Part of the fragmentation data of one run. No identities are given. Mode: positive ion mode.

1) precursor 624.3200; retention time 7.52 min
[477.9901,422]
[540.0067,1129]
[622.0289,10000]

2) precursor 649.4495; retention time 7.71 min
[335.1967,550]
[473.2958,711]
[649.4496,10000]

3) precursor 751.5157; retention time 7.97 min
[321.2410,421]
[437.1994,486]
[751.5182,10000]

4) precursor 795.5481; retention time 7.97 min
[99.9878,543]
[795.5455,10000]

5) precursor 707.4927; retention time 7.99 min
[644.0050,318]
[707.4913,10000]

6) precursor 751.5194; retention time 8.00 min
[425.2833,435]
[751.5176,10000]

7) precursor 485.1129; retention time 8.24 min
[135.1153,489]
[252.8060,499]
[485.1114,10000]

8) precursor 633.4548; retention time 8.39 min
[305.2456,469]
[353.2723,157]
[631.4478,308]
[633.4556,10000]

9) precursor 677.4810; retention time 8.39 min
[350.2581,2074]
[350.7580,602]
[351.2270,594]
[353.2654,2094]
[675.4225,459]
[677.4818,10000]

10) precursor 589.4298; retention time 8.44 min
[95.0882,201]
[305.2505,193]
[558.0170,206]
[589.4294,10000]

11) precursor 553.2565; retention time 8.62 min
[419.1831,1018]
[550.6284,2888]
[551.6346,983]
[553.2553,10000]

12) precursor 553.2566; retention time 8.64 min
[82.9445,594]
[419.1809,756]
[449.2458,675]
[550.6275,3174]
[551.6405,1073]
[553.2591,10000]

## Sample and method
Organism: Homo sapiens
MS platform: maXis
Clinical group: HIV+, Current MDD
Material: blood plasma
Mdd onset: Before HIV
Study: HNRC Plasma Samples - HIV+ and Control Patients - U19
